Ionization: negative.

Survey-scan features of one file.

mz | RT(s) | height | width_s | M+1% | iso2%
161.042 | 210 | 5.1e0 | 3 | - | -
118.996 | 210 | 4.1e0 | 3 | - | -
102.950 | 210 | 1.8e1 | 5 | - | -
403.112 | 210 | 7.1e0 | 3 | - | -
975.365 | 211 | 1.6e1 | 4 | - | -
1020.390 | 211 | 1.6e1 | 3 | - | -
1019.383 | 211 | 1.2e1 | 6 | - | -
173.875 | 211 | 7.1e0 | 3 | - | -
485.053 | 211 | 7.1e0 | 5 | - | -
536.992 | 211 | 5.1e0 | 4 | - | -
636.162 | 212 | 2.9e1 | 3 | - | -
193.051 | 212 | 2.5e1 | 3 | - | -
358.030 | 212 | 1.4e1 | 5 | - | -
183.015 | 213 | 1.2e1 | 7 | - | -
206.980 | 213 | 1.0e1 | 6 | - | -
545.955 | 213 | 1.0e1 | 5 | - | -
295.088 | 213 | 4.1e0 | 4 | - | -
162.892 | 213 | 8.1e0 | 2 | - | -
293.125 | 214 | 2.5e1 | 3 | - | -
134.987 | 214 | 9.1e0 | 4 | - | -
838.091 | 214 | 7.1e0 | 4 | - | -
102.954 | 214 | 1.6e1 | 5 | - | -
829.309 | 214 | 1.2e1 | 5 | - | -
135.046 | 214 | 1.1e1 | 4 | - | -
451.050 | 215 | 3.5e1 | 5 | - | -
784.155 | 215 | 3.1e1 | 9 | - | -
457.122 | 215 | 5.1e0 | 5 | - | -
523.076 | 215 | 3.8e1 | 6 | - | -
609.153 | 216 | 3.0e1 | 3 | - | -
444.104 | 216 | 2.6e1 | 4 | - | -
933.237 | 216 | 1.1e1 | 4 | - | -
786.196 | 217 | 3.0e0 | 4 | - | -
509.002 | 217 | 9.1e0 | 8 | - | -
102.948 | 218 | 2.3e1 | 9 | - | -
229.016 | 218 | 7.1e0 | 3 | - | -
315.030 | 218 | 4.8e1 | 4 | - | -
270.869 | 220 | 8.1e0 | 6 | - | -
739.201 | 221 | 3.1e1 | 3 | - | -
729.250 | 221 | 1.9e1 | 3 | - | -
522.205 | 221 | 3.6e1 | 2 | - | -
457.049 | 221 | 3.1e1 | 4 | - | -
121.025 | 221 | 5.1e0 | 4 | - | -
451.044 | 222 | 1.8e1 | 4 | - | -
611.162 | 222 | 1.5e1 | 3 | - | -
901.252 | 222 | 6.5e0 | 4 | - | -
306.080 | 222 | 3.4e1 | 3 | - | -
473.108 | 222 | 1.6e1 | 2 | - | -
272.091 | 223 | 1.0e1 | 4 | - | -
137.010 | 223 | 4.3e1 | 17 | - | -
841.140 | 224 | 4.6e1 | 4 | - | -
555.044 | 224 | 2.2e1 | 3 | - | -
893.081 | 224 | 1.5e1 | 4 | - | -
937.053 | 224 | 1.4e1 | 4 | - | -
911.270 | 224 | 5.1e0 | 3 | - | -
909.331 | 225 | 9.1e0 | 5 | - | -
501.128 | 225 | 4.8e1 | 3 | - | -
807.208 | 225 | 3.4e1 | 3 | - | -
358.029 | 225 | 1.7e1 | 7 | - | -
545.154 | 225 | 1.4e1 | 4 | - | -
1154.312 | 226 | 1.0e1 | 3 | - | -
102.952 | 228 | 2.1e1 | 6 | - | -
369.086 | 228 | 2.1e1 | 3 | - | -
375.150 | 228 | 1.7e1 | 3 | - | -
466.084 | 228 | 3.8e1 | 2 | - | -
650.092 | 228 | 2.7e1 | 6 | - | -
631.245 | 229 | 2.8e1 | 2 | - | -
310.100 | 229 | 3.3e1 | 4 | - | -
814.262 | 229 | 2.4e1 | 3 | - | -
439.031 | 230 | 3.1e1 | 3 | - | -
535.058 | 230 | 3.0e1 | 5 | - | -
509.986 | 230 | 2.7e1 | 4 | - | -
553.194 | 230 | 2.6e1 | 4 | - | -
455.091 | 230 | 2.3e1 | 4 | - | -
828.188 | 230 | 1.4e1 | 3 | - | -
941.110 | 230 | 1.0e1 | 4 | - | -
529.041 | 230 | 4.2e1 | 4 | - | -
861.142 | 230 | 3.9e1 | 3 | - | -
367.100 | 230 | 3.6e1 | 2 | - | -
484.036 | 230 | 3.3e1 | 4 | - | -
600.079 | 230 | 2.8e1 | 4 | - | -
237.081 | 230 | 2.7e1 | 2 | - | -
809.206 | 230 | 2.2e1 | 3 | - | -
520.013 | 230 | 1.9e1 | 5 | - | -
887.155 | 230 | 1.7e1 | 3 | - | -
115.921 | 230 | 1.4e1 | 11 | - | -
179.069 | 231 | 4.3e1 | 3 | - | -
646.974 | 231 | 3.9e1 | 3 | - | -
580.029 | 231 | 1.6e1 | 4 | - | -
638.976 | 231 | 1.5e1 | 4 | - | -
371.099 | 231 | 1.3e1 | 4 | - | -
774.179 | 231 | 9.1e0 | 3 | - | -
427.105 | 231 | 2.9e1 | 4 | - | -
515.067 | 231 | 1.9e1 | 3 | - | -
250.079 | 232 | 1.3e1 | 4 | - | -
521.187 | 233 | 2.8e1 | 4 | - | -
102.951 | 234 | 1.6e1 | 4 | - | -
1233.281 | 235 | 4.6e1 | 2 | - | -
290.989 | 235 | 3.5e1 | 2 | - | -
777.265 | 235 | 1.3e1 | 6 | - | -
527.055 | 235 | 3.1e1 | 3 | - | -
